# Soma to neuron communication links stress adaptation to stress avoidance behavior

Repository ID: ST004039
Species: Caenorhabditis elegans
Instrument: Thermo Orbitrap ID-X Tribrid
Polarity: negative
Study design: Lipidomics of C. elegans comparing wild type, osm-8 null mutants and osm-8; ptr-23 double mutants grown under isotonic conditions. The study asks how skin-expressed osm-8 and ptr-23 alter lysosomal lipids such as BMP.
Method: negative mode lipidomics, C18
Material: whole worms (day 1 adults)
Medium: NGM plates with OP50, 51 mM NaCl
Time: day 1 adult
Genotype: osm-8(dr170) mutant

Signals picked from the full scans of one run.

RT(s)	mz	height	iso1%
14	535.312	3.7e4	-
23	433.171	3.6e4	-
27	402.185	3.5e4	-
28	485.275	3.7e4	-
39	433.117	1.7e5	-
39	341.099	1.3e5	-
39	460.136	1.1e5	-
39	331.095	7.5e4	-
39	333.111	7.4e4	-
39	435.114	6.2e4	-
39	282.084	5.9e4	-
39	360.130	5.7e4	-
39	320.098	5.0e4	-
39	392.119	4.5e4	-
39	365.101	4.5e4	-
39	337.106	4.3e4	-
39	263.950	4.1e4	-
39	367.116	4.0e4	-
39	309.111	3.5e4	-
39	311.090	3.4e4	-
41	278.995	1.2e5	-
41	293.080	1.0e5	-
41	351.121	8.2e4	-
41	275.069	8.0e4	-
41	307.095	7.5e4	-
41	315.100	6.7e4	-
41	409.163	6.3e4	-
41	323.090	6.1e4	-
41	380.032	6.0e4	-
41	335.127	5.7e4	-
41	349.106	5.3e4	-
41	277.085	5.3e4	-
41	291.064	5.2e4	-
41	280.992	4.7e4	-
41	353.137	4.7e4	-
41	397.163	4.5e4	-
41	393.168	4.3e4	-
41	253.072	4.2e4	-
41	395.147	3.8e4	-
41	425.158	3.5e4	-
42	300.181	6.6e4	-
42	295.095	4.8e4	-
42	298.943	4.5e4	-
44	373.010	1.2e5	-
44	494.334	1.1e5	-
44	296.082	9.2e4	-
44	319.133	6.6e4	-
44	251.092	4.8e4	-
44	327.108	4.0e4	-
45	385.088	2.3e5	-
45	333.193	2.0e5	-
45	467.091	1.4e5	-
45	256.155	1.4e5	-
45	295.118	1.3e5	-
45	339.145	1.1e5	-
45	281.103	9.9e4	-
45	277.108	9.9e4	-
45	307.010	9.5e4	-
45	265.108	6.8e4	-
45	275.129	5.9e4	-
45	309.134	5.3e4	-
45	292.176	4.7e4	-
45	285.182	4.4e4	-
45	291.124	3.8e4	-
47	414.213	2.1e5	-
47	261.134	1.2e5	-
47	282.171	1.1e5	-
47	334.166	8.2e4	-
47	293.103	5.3e4	-
47	319.155	5.0e4	-
47	549.291	4.2e4	-
48	255.160	1.7e5	-
48	314.233	8.9e4	-
48	316.213	6.1e4	-
48	254.140	4.5e4	-
48	284.187	4.4e4	-
50	263.129	2.2e5	-
50	271.155	1.3e5	-
50	302.985	1.3e5	-
50	425.204	1.1e5	-
50	329.197	1.1e5	-
50	460.136	5.9e4	-
50	270.171	5.6e4	-
50	377.255	5.4e4	-
50	397.140	5.4e4	-
50	268.192	5.3e4	-
50	425.218	3.9e4	-
50	415.161	3.7e4	-
51	281.139	2.1e5	-
51	283.155	1.9e5	-
51	267.160	1.5e5	-
51	251.129	1.3e5	-
51	385.259	1.2e5	-
51	279.081	6.9e4	-
51	340.213	6.3e4	-
51	337.202	6.2e4	-
51	305.197	5.9e4	-
51	491.286	5.7e4	-
51	265.157	5.3e4	-
51	445.280	4.0e4	-
53	265.144	1.3e5	-
54	269.176	1.9e5	-
54	285.029	1.3e5	-
54	276.197	9.8e4	-
54	506.252	8.6e4	-
54	339.181	8.4e4	-
54	307.155	7.9e4	-
54	328.185	6.6e4	-
54	317.000	6.0e4	-
54	301.006	5.7e4	-
54	286.138	5.0e4	-
54	261.171	4.8e4	-
54	447.187	4.7e4	-
54	351.181	4.7e4	-
54	545.296	3.8e4	-
56	311.081	2.4e5	-
56	283.191	2.2e5	21
56	826.542	2.0e5	44
56	374.076	1.7e5	-
56	349.054	1.1e5	-
56	250.156	9.7e4	-
56	371.102	8.6e4	-
56	415.270	6.6e4	-
56	353.197	5.8e4	-
56	425.073	5.8e4	-
57	257.176	1.4e5	-
57	439.999	9.8e4	-
57	291.997	7.6e4	-
57	362.172	6.6e4	-
57	305.176	5.6e4	-
57	412.980	5.1e4	-
57	365.197	4.6e4	-
57	510.219	3.9e4	-
59	460.227	1.3e5	-
59	295.155	1.3e5	-
59	387.275	7.4e4	-
59	282.207	4.9e4	-
59	471.296	4.5e4	-
59	288.030	4.3e4	-
59	357.207	3.9e4	-
59	469.317	3.7e4	-
60	323.186	8.5e4	-
60	285.116	7.3e4	-
60	357.264	4.7e4	-
62	534.228	1.3e5	-
62	543.223	1.0e5	-
62	297.047	8.8e4	-
62	367.212	8.6e4	-
62	263.086	6.9e4	-
62	263.169	6.7e4	-
63	313.097	1.2e5	-
63	281.176	1.1e5	-
63	355.139	8.6e4	-
63	385.063	6.6e4	-
63	273.149	6.0e4	-
63	301.060	4.8e4	-
65	299.063	2.1e5	-
65	399.239	1.1e5	-
65	355.285	9.8e4	-
65	369.228	8.5e4	-
65	274.138	7.6e4	-
65	487.291	7.2e4	-
65	291.160	7.1e4	-
65	501.307	6.9e4	-
65	483.223	6.8e4	-
65	381.228	6.1e4	-
65	559.276	6.1e4	-
65	396.151	5.7e4	-
65	301.093	5.2e4	-
67	285.207	2.4e5	-
67	419.228	2.4e5	-
67	327.181	1.7e5	-
67	329.233	1.3e5	-
67	376.188	1.3e5	-
67	295.191	1.2e5	-
67	451.218	1.1e5	-
67	383.243	1.1e5	-
67	277.129	1.1e5	-
67	339.074	1.1e5	-
67	508.268	1.0e5	-
67	401.254	1.0e5	-
67	490.257	1.0e5	-
67	305.124	9.2e4	-
67	339.217	9.1e4	-
67	251.165	9.1e4	-
67	359.243	9.1e4	-
67	369.264	9.0e4	-
67	477.197	8.9e4	-
67	445.280	8.9e4	-
67	505.229	8.7e4	-
67	409.207	8.7e4	-
67	371.243	8.5e4	-
67	435.260	8.3e4	-
67	279.160	8.3e4	-
67	316.148	8.1e4	-
67	390.185	8.1e4	-
67	413.327	8.0e4	-
67	393.213	7.9e4	-
67	479.213	7.7e4	-
67	397.186	7.2e4	-
67	483.332	6.8e4	-
67	581.317	6.6e4	-
67	367.176	6.5e4	-
67	375.239	6.4e4	-
67	332.179	6.0e4	-
67	519.317	5.9e4	-
67	579.302	5.8e4	-
67	330.164	5.5e4	-
68	416.022	2.3e5	-
68	299.186	2.2e5	-
68	419.192	2.1e5	-
68	413.182	1.7e5	-
68	341.197	1.7e5	-
68	333.192	1.5e5	-
68	250.153	1.5e5	-
68	421.208	1.5e5	-
68	343.212	1.4e5	-
68	317.197	1.4e5	-
68	301.202	1.4e5	-
68	262.153	1.3e5	-
68	317.977	1.3e5	-
68	335.223	1.3e5	-
68	471.260	1.2e5	-
68	351.217	1.1e5	-
68	357.228	1.1e5	-
68	391.161	1.1e5	-
68	413.254	1.1e5	-
68	289.202	1.0e5	-
68	545.297	1.0e5	-
68	454.193	1.0e5	-
68	273.171	1.0e5	-
68	425.327	9.8e4	-
68	463.255	8.7e4	-
68	341.269	8.7e4	-
68	307.191	8.4e4	-
68	345.119	8.2e4	-
68	525.255	8.0e4	-
68	316.979	8.0e4	-
68	425.290	8.0e4	-
68	343.249	7.5e4	-
68	459.296	7.5e4	-
68	537.255	7.0e4	-
68	337.238	6.8e4	-
68	332.143	6.8e4	-
68	503.213	6.7e4	-
68	485.239	6.4e4	-
68	399.311	4.9e4	-
70	305.160	1.9e5	-
70	379.197	1.9e5	-
70	473.189	1.8e5	-
70	299.006	1.7e5	-
70	321.171	1.6e5	-
70	459.223	1.5e5	-
70	449.202	1.5e5	-
70	427.055	1.5e5	-
70	261.114	1.4e5	-
70	510.284	1.3e5	-
70	297.207	1.3e5	-
70	417.249	1.3e5	-
70	333.207	1.1e5	-
70	521.260	1.1e5	-
70	501.270	1.1e5	-
70	441.285	1.0e5	-
70	371.280	1.0e5	-
70	315.217	9.4e4	-
70	385.099	9.1e4	-
70	355.212	8.7e4	-
70	353.233	8.7e4	-
70	527.271	8.6e4	-
70	419.265	8.5e4	-
70	447.083	8.3e4	-
70	563.271	8.2e4	-
70	458.187	8.2e4	-
70	551.271	8.1e4	-
70	447.187	8.0e4	-
70	485.276	7.5e4	-
70	555.265	7.4e4	-
70	349.186	7.4e4	-
70	451.255	7.3e4	-
70	429.176	7.0e4	-
70	392.156	6.9e4	-
70	427.270	6.8e4	-
70	567.302	6.7e4	-
70	441.213	6.3e4	-
70	436.182	6.1e4	-
70	319.212	6.1e4	-
70	340.293	5.2e4	-
70	425.254	4.3e4	-
71	395.192	2.2e5	-
71	317.124	2.2e5	-
71	387.166	2.0e5	-
71	285.171	1.9e5	-
71	313.202	1.7e5	-
71	347.207	1.7e5	-
71	253.181	1.7e5	-
71	447.260	1.6e5	-
71	389.218	1.5e5	-
71	433.244	1.4e5	-
71	447.063	1.4e5	-
71	563.307	1.3e5	-
71	413.290	1.3e5	-
71	333.228	1.3e5	-
71	469.229	1.3e5	-
71	429.191	1.3e5	-
71	349.150	1.2e5	-
71	491.286	1.2e5	-
71	507.244	1.2e5	-
71	385.223	1.1e5	-
71	476.192	1.1e5	-
71	509.260	1.1e5	-
71	429.249	1.1e5	-
71	297.171	1.1e5	-
71	441.322	1.1e5	-
71	519.245	1.0e5	-
71	399.166	1.0e5	-
71	397.259	1.0e5	-
71	335.171	9.6e4	-
71	374.190	9.4e4	-
71	443.265	9.4e4	-
71	456.203	9.2e4	-
71	549.291	9.0e4	-
71	387.239	8.8e4	-
71	457.207	8.6e4	-
71	423.187	8.5e4	-
71	383.207	8.1e4	-
71	355.249	8.0e4	-
71	455.338	7.9e4	-
71	415.161	7.8e4	-
71	453.322	7.7e4	-
71	421.244	7.7e4	-
71	427.306	7.7e4	-
71	531.318	7.5e4	-
71	551.307	7.1e4	-
71	485.311	6.7e4	-
71	471.332	6.7e4	-
71	549.255	6.4e4	-
71	437.202	5.5e4	-
73	447.223	2.3e5	40
73	287.150	2.3e5	-
73	481.228	2.0e5	-
73	492.273	2.0e5	-
73	405.213	1.8e5	-
73	401.181	1.8e5	-
73	321.155	1.7e5	-
73	493.228	1.6e5	-
73	309.101	1.4e5	-
73	363.166	1.4e5	-
73	493.265	1.4e5	-
73	327.218	1.4e5	-
73	307.140	1.4e5	-
73	449.239	1.4e5	-
73	315.108	1.3e5	-
73	291.091	1.3e5	-
73	391.233	1.3e5	-
73	377.218	1.2e5	-
73	289.166	1.2e5	-
73	309.207	1.2e5	-
73	311.186	1.2e5	-
73	347.134	1.2e5	-
73	427.234	1.1e5	-
73	431.265	1.1e5	-
73	323.223	1.1e5	-
73	453.234	1.0e5	-
73	535.312	9.9e4	-
73	369.301	9.6e4	-
73	561.291	9.0e4	-
73	411.275	8.7e4	-
73	523.276	8.5e4	-
73	470.187	7.8e4	-
73	507.281	7.6e4	-
73	515.285	6.9e4	-
73	393.176	6.8e4	-
73	479.249	6.7e4	-
73	565.286	6.4e4	-
73	489.306	6.3e4	-
74	431.184	1.6e5	-
74	510.989	1.4e5	-
74	451.022	1.0e5	-
74	287.223	9.9e4	-
74	381.009	8.4e4	-
74	577.323	7.7e4	-
74	466.192	7.1e4	-
74	411.238	6.7e4	-
74	469.353	6.7e4	-
74	577.286	6.3e4	-
76	325.148	1.2e5	-
76	325.202	1.0e5	-
76	277.181	7.8e4	-
76	450.198	5.9e4	-
76	508.030	5.7e4	-
77	531.235	5.6e4	-
79	279.109	1.1e5	-
79	368.093	1.1e5	-
80	413.197	2.1e5	33
80	294.124	1.8e5	-
80	448.095	1.7e5	-
80	499.092	8.2e4	-
80	421.076	6.3e4	-
80	514.018	5.6e4	-
80	531.157	3.7e4	-
